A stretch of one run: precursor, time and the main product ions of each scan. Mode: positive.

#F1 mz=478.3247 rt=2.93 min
1. 88.108 (34)
2. 88.117 (34)
3. 102.130 (34)
4. 297.078 (34)
5. 314.264 (34)
6. 339.214 (34)
7. 355.081 (34)
8. 363.393 (34)
9. 374.222 (34)
10. 419.266 (34)
11. 420.250 (34)
12. 422.271 (34)
13. 436.166 (34)
14. 460.373 (34)
15. 478.322 (626)
16. 478.328 (999)

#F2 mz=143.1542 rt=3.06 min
1. 59.063 (140)
2. 82.998 (140)
3. 83.997 (140)
4. 84.080 (217)
5. 84.082 (287)
6. 101.007 (140)
7. 101.106 (356)
8. 101.111 (217)
9. 102.093 (140)
10. 143.152 (999)
11. 143.157 (929)

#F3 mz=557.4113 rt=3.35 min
1. 89.059 (47)
2. 548.882 (93)
3. 548.898 (191)
4. 557.412 (999)

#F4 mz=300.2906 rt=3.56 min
1. 89.060 (109)
2. 133.085 (168)
3. 177.110 (109)
4. 177.125 (109)
5. 283.169 (722)
6. 283.179 (445)
7. 283.262 (109)
8. 300.287 (999)
9. 300.294 (554)

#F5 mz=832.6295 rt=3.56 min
1. 91.078 (28)
2. 770.845 (57)
3. 815.615 (57)
4. 832.622 (968)
5. 832.630 (999)

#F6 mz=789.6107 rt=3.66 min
1. 361.078 (51)
2. 431.073 (51)
3. 727.718 (51)
4. 727.818 (51)
5. 789.606 (999)
6. 789.614 (675)
7. 789.622 (837)

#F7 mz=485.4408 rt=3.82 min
1. 324.323 (201)
2. 381.841 (60)
3. 425.953 (60)
4. 427.371 (267)
5. 427.380 (528)
6. 427.386 (999)
7. 427.395 (704)
8. 427.409 (261)
9. 485.435 (406)
10. 485.447 (406)

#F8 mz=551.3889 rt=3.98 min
1. 104.115 (42)
2. 489.745 (42)
3. 491.166 (42)
4. 492.090 (42)
5. 493.119 (42)
6. 493.279 (42)
7. 507.211 (42)
8. 521.557 (42)
9. 533.434 (42)
10. 542.837 (85)
11. 551.393 (999)

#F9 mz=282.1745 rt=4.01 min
1. 57.069 (500)
2. 125.101 (999)
3. 240.984 (500)
4. 241.026 (500)
5. 247.158 (500)
6. 247.236 (999)
7. 247.243 (999)
8. 247.256 (999)
9. 265.202 (500)
10. 265.248 (999)

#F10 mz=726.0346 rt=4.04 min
1. 59.062 (47)
2. 726.030 (999)
3. 726.042 (523)

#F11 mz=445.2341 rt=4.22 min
1. 59.059 (64)
2. 59.063 (164)
3. 59.067 (132)
4. 429.089 (132)
5. 445.233 (999)
6. 445.239 (633)

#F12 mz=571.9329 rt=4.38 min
1. 437.276 (66)
2. 563.394 (66)
3. 563.411 (235)
4. 563.418 (271)
5. 563.428 (169)
6. 563.931 (66)
7. 571.928 (973)
8. 571.938 (999)

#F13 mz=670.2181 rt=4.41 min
1. 59.061 (109)
2. 670.209 (608)
3. 670.216 (999)
4. 670.227 (777)

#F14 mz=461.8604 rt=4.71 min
1. 341.015 (202)
2. 429.078 (268)
3. 429.090 (464)
4. 429.096 (333)
5. 445.099 (398)
6. 445.105 (333)
7. 445.111 (868)
8. 445.120 (999)
9. 453.349 (268)
10. 461.863 (333)

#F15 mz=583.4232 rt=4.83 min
1. 59.061 (51)
2. 479.194 (51)
3. 481.935 (51)
4. 487.912 (51)
5. 497.852 (51)
6. 498.259 (51)
7. 498.903 (51)
8. 519.591 (51)
9. 583.424 (999)

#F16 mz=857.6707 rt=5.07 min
1. 227.177 (38)
2. 378.173 (38)
3. 769.933 (38)
4. 770.058 (38)
5. 773.619 (77)
6. 773.689 (38)
7. 796.093 (38)
8. 857.675 (999)

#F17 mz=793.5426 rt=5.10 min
1. 543.742 (51)
2. 563.783 (51)
3. 609.368 (51)
4. 616.613 (51)
5. 664.832 (51)
6. 669.843 (51)
7. 669.883 (51)
8. 669.982 (51)
9. 684.694 (51)
10. 687.781 (51)
11. 689.906 (51)
12. 713.838 (51)
13. 729.579 (51)
14. 731.824 (51)
15. 731.897 (51)
16. 733.228 (51)
17. 733.346 (51)
18. 734.579 (51)
19. 749.628 (51)
20. 793.536 (999)
21. 793.544 (474)

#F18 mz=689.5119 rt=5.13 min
1. 133.086 (61)
2. 206.114 (61)
3. 617.441 (61)
4. 617.476 (61)
5. 627.169 (61)
6. 629.131 (61)
7. 689.520 (999)

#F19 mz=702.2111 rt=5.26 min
1. 371.089 (116)
2. 445.111 (153)
3. 667.177 (116)
4. 702.204 (999)
5. 702.215 (883)

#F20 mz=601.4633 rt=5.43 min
1. 58.887 (29)
2. 601.460 (999)
3. 601.467 (851)

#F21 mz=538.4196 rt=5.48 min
1. 281.043 (281)
2. 283.043 (436)
3. 505.095 (281)
4. 505.117 (436)
5. 521.125 (436)
6. 522.132 (296)
7. 536.755 (281)
8. 538.419 (999)

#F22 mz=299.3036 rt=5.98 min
1. 103.072 (196)
2. 249.246 (392)
3. 299.306 (999)

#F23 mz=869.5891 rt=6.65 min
1. 184.074 (40)
2. 782.188 (40)
3. 795.438 (40)
4. 807.727 (40)
5. 808.100 (40)
6. 808.417 (40)
7. 809.402 (40)
8. 809.531 (40)
9. 825.715 (40)
10. 825.857 (40)
11. 869.582 (999)
12. 869.590 (707)
13. 869.599 (292)

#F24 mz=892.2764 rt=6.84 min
1. 59.063 (130)
2. 59.070 (130)
3. 752.552 (130)
4. 892.271 (999)
5. 892.288 (992)

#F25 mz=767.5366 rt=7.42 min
1. 675.513 (85)
2. 675.520 (113)
3. 675.528 (113)
4. 675.535 (113)
5. 675.561 (85)
6. 675.568 (113)
7. 755.486 (58)
8. 767.529 (999)
9. 767.537 (966)
10. 767.545 (969)

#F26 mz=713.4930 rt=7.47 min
1. 104.109 (44)
2. 239.159 (44)
3. 651.389 (44)
4. 651.901 (44)
5. 677.534 (137)
6. 713.484 (999)
7. 713.492 (774)
8. 713.503 (906)

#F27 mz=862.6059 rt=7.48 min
1. 804.525 (329)
2. 804.533 (803)
3. 804.541 (944)
4. 804.549 (803)
5. 804.561 (566)
6. 804.569 (566)
7. 804.581 (379)
8. 862.596 (853)
9. 862.608 (666)
10. 862.616 (999)

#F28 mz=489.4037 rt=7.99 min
1. 59.060 (47)
2. 333.769 (47)
3. 333.790 (47)
4. 349.970 (47)
5. 361.275 (47)
6. 489.399 (999)
7. 489.405 (906)

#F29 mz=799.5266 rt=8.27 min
1. 741.550 (221)
2. 785.592 (167)
3. 799.530 (999)

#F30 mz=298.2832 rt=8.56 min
1. 55.057 (42)
2. 178.166 (85)
3. 186.156 (85)
4. 248.241 (132)
5. 256.963 (42)
6. 263.146 (42)
7. 263.162 (42)
8. 265.241 (42)
9. 266.252 (259)
10. 266.261 (217)
11. 270.230 (42)
12. 282.053 (42)
13. 298.280 (999)
14. 298.285 (825)

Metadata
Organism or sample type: Homo sapiens
Preparation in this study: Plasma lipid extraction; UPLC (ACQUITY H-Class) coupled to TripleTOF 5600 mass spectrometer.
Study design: Plasma lipidomics of women with cervical intraepithelial neoplasia grades 1 and 2/3, cervical cancer, and healthy controls. The study asks how plasma lipids change along progression from normal to precancer to cancer.
Sample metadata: clinical group: healthy control; material: plasma
Title: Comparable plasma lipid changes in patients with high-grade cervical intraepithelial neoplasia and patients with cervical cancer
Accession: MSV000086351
